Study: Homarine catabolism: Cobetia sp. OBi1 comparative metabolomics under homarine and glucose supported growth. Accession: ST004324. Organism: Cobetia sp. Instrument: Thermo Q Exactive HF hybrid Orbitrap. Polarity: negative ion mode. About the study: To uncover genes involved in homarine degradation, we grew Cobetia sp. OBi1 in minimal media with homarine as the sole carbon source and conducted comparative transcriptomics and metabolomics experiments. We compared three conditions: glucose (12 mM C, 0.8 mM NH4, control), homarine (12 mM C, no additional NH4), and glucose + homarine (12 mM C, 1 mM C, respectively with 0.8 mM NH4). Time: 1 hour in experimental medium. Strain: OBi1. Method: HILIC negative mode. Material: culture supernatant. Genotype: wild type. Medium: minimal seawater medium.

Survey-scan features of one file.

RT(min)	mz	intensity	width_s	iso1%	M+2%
15.36	148.961	8.6e4	53	-	-
15.36	293.177	7.3e4	31	-	-
15.36	185.011	7.3e4	19	-	-
15.38	328.926	6.9e4	22	-	-
15.39	104.024	7.7e4	14	-	-
15.39	135.067	6.5e4	8	-	-
15.44	61.017	1.1e5	7	-	-
15.46	152.035	6.8e4	20	-	-
15.47	188.058	7.0e4	15	-	-
15.47	101.035	6.3e4	23	-	-
15.49	111.937	9.0e4	14	-	-
15.49	237.125	7.3e4	13	-	-
15.49	204.089	6.1e4	17	-	-
15.51	210.060	3.8e5	27	-	-
15.51	72.992	9.2e4	54	-	-
15.51	320.896	8.6e4	28	-	-
15.52	144.975	9.8e4	53	-	-
15.52	239.088	6.1e4	5	-	-
15.54	214.081	4.2e5	68	-	-
15.54	141.001	3.2e5	56	-	-
15.54	93.019	9.5e4	10	-	-
15.54	206.163	7.4e4	24	-	-
15.55	227.132	1.1e5	12	-	-
15.55	283.630	7.5e4	35	-	-
15.58	189.078	3.2e5	16	-	-
15.58	119.024	1.7e5	21	-	-
15.58	89.013	1.5e5	11	-	-
15.58	164.082	1.1e5	32	-	-
15.58	191.057	1.1e5	27	-	-
15.58	135.030	8.8e4	27	-	-
15.58	176.083	7.6e4	6	-	-
15.58	112.985	6.5e4	11	-	-
15.60	120.971	7.6e4	40	-	-
15.62	93.008	2.4e5	8	-	-
15.62	121.040	2.2e5	16	-	-
15.62	96.056	2.0e5	20	-	-
15.62	164.046	2.0e5	11	-	-
15.62	94.029	1.7e5	8	-	-
15.62	69.008	1.6e5	11	-	-
15.62	96.969	1.6e5	45	-	-
15.62	133.040	1.5e5	7	-	-
15.62	146.035	1.4e5	11	-	-
15.62	184.063	1.4e5	20	-	-
15.62	135.056	1.4e5	14	-	-
15.62	140.046	1.4e5	23	-	-
15.62	225.089	1.2e5	15	-	-
15.62	61.017	1.1e5	8	-	-
15.62	204.089	9.9e4	5	-	-
15.62	179.057	8.5e4	7	-	-
15.63	118.040	4.9e5	8	-	-
15.63	130.040	4.9e5	10	-	-
15.63	122.035	4.7e5	8	-	-
15.63	134.035	4.6e5	9	-	-
15.63	157.051	4.3e5	10	-	-
15.63	133.051	3.9e5	8	-	-
15.63	150.067	3.7e5	8	-	-
15.63	159.067	3.6e5	9	-	-
15.63	93.034	3.3e5	87	-	-
15.63	90.009	3.3e5	8	-	-
15.63	175.062	3.2e5	8	-	-
15.63	147.067	3.0e5	15	-	-
15.63	107.043	2.9e5	8	-	-
15.63	177.078	2.9e5	8	-	-
15.63	187.062	2.4e5	17	-	-
15.63	162.067	2.3e5	8	-	-
15.63	111.019	1.8e5	10	-	-
15.63	190.073	1.6e5	21	-	-
15.63	144.056	1.6e5	16	-	-
15.63	122.024	1.4e5	43	-	-
15.63	152.046	1.4e5	34	-	-
15.63	139.051	1.2e5	55	-	-
15.63	158.047	1.1e5	5	-	-
15.63	200.094	1.1e5	21	-	-
15.63	166.062	1.0e5	13	-	-
15.63	186.933	9.3e4	16	-	-
15.63	135.035	7.8e4	38	-	-
15.63	177.042	5.2e4	6	-	-
15.65	105.045	5.0e5	10	-	-
15.65	120.056	4.9e5	10	-	-
15.65	171.067	4.6e5	9	-	-
15.65	66.009	4.5e5	8	-	-
15.65	107.024	3.9e5	8	-	-
15.65	124.051	3.7e5	10	-	-
15.65	123.056	3.5e5	19	-	-
15.65	186.078	3.0e5	17	-	-
15.65	157.011	2.1e5	34	-	-
15.65	198.078	2.0e5	17	-	-
15.65	172.062	1.7e5	18	-	-
15.65	216.089	1.7e5	13	-	-
15.65	150.030	1.4e5	14	-	-
15.65	183.067	1.3e5	24	-	-
15.65	151.062	1.1e5	8	-	-
15.65	210.079	1.1e5	19	-	-
15.65	142.040	9.5e4	10	-	-
15.65	120.019	9.0e4	20	-	-
15.65	205.073	8.0e4	7	-	-
15.65	158.035	7.1e4	6	-	-
15.65	224.039	5.9e4	13	-	-
15.66	214.080	4.5e5	139	-	-
15.66	111.055	3.6e5	9	-	-
15.66	108.019	3.2e5	10	-	-
15.66	138.067	2.4e5	21	-	-
15.66	202.073	2.2e5	8	-	-
15.66	76.003	2.0e5	8	-	-
15.66	161.046	1.9e5	11	-	-
15.66	76.987	1.7e5	15	-	-
15.66	134.072	1.7e5	13	-	-
15.66	84.019	1.4e5	21	-	-
15.66	185.083	1.2e5	18	-	-
15.66	127.051	1.2e5	20	-	-
15.66	94.004	1.2e5	10	-	-
15.66	174.078	1.1e5	12	-	-
15.66	147.030	9.6e4	22	-	-
15.66	94.040	7.2e4	8	-	-
15.66	68.024	5.8e4	8	-	-
15.66	93.019	5.6e4	5	-	-
15.68	61.027	8.8e4	24	-	-
15.68	115.014	8.6e4	29	-	-
15.68	138.940	6.7e4	9	-	-
15.68	276.932	6.1e4	18	-	-
15.72	258.922	1.4e5	99	-	-
15.72	82.960	8.8e4	55	-	-
15.74	160.062	7.1e4	8	-	-
15.76	123.056	3.7e5	32	-	-
15.76	228.089	1.2e5	4	-	-
15.76	156.056	9.8e4	21	-	-
15.76	119.061	7.7e4	9	-	-
15.76	118.008	7.7e4	30	-	-
15.76	93.019	6.9e4	9	-	-
15.77	116.025	1.7e5	25	-	-
15.77	146.072	1.7e5	16	-	-
15.77	178.062	1.1e5	18	-	-
15.77	203.094	8.7e4	16	-	-
15.77	115.003	8.3e4	77	-	-
15.77	206.163	6.6e4	10	-	-
15.77	249.970	5.3e4	22	-	-
15.79	201.078	1.5e5	8	-	-
15.79	298.914	1.1e5	102	-	-
15.79	188.058	9.5e4	19	-	-
15.79	220.936	7.7e4	38	-	-
15.79	237.125	6.4e4	18	-	-
15.80	61.115	2.3e5	17	-	-
15.80	76.003	8.5e4	7	-	-
15.80	123.008	5.2e4	11	-	-
15.82	101.023	2.3e5	115	-	-
15.82	227.133	1.0e5	19	-	-
15.82	172.970	6.3e4	25	-	-
15.83	320.896	7.5e4	21	-	-
15.83	165.078	6.8e4	10	-	-
15.87	210.079	9.3e4	13	-	-
15.90	224.038	6.9e4	4	-	-
15.91	185.010	8.2e4	51	-	-
15.91	239.088	7.0e4	6	-	-
15.93	157.011	1.6e5	40	-	-
15.93	114.934	5.2e4	14	-	-
15.94	133.059	1.0e5	29	-	-
15.94	212.017	9.8e4	15	-	-
15.94	228.089	8.8e4	9	-	-
15.94	102.055	8.1e4	61	-	-
15.94	76.990	7.7e4	28	-	-
15.96	122.035	4.8e5	9	-	-
15.96	134.035	4.7e5	9	-	-
15.96	66.009	3.9e5	8	-	-
15.96	110.035	3.6e5	17	-	-
15.96	124.051	3.5e5	9	-	-
15.96	107.024	3.3e5	11	-	-
15.96	108.019	2.9e5	7	-	-
15.96	175.062	2.9e5	9	-	-
15.96	186.078	2.7e5	7	-	-
15.96	177.078	2.5e5	8	-	-
15.96	141.001	2.2e5	24	-	-
15.96	138.067	2.0e5	9	-	-
15.96	147.067	2.0e5	8	-	-
15.96	76.003	1.6e5	4	-	-
15.96	140.046	1.5e5	9	-	-
15.96	123.019	1.2e5	19	-	-
15.96	139.051	1.2e5	4	-	-
15.96	138.030	1.1e5	8	-	-
15.96	112.039	1.0e5	67	-	-
15.96	135.030	9.6e4	18	-	-
15.96	203.094	9.5e4	12	-	-
15.96	115.014	9.1e4	12	-	-
15.96	104.024	6.6e4	15	-	-
15.96	119.061	6.4e4	7	-	-
15.98	206.163	8.2e4	29	-	-
15.98	293.177	8.0e4	22	-	-
15.98	339.201	6.3e4	7	-	-
15.99	325.185	9.2e4	59	-	-
15.99	61.036	8.8e4	50	-	-
15.99	156.056	8.5e4	5	-	-
15.99	146.024	8.5e4	28	-	-
15.99	179.057	6.4e4	6	-	-
15.99	228.051	5.4e4	9	-	-
16.01	135.056	1.1e5	55	-	-
16.01	108.056	9.4e4	39	-	-
16.01	146.055	9.2e4	18	-	-
16.01	224.930	8.0e4	12	-	-
16.01	135.067	6.9e4	12	-	-
16.01	232.084	5.7e4	7	-	-
16.02	193.073	7.0e4	8	-	-
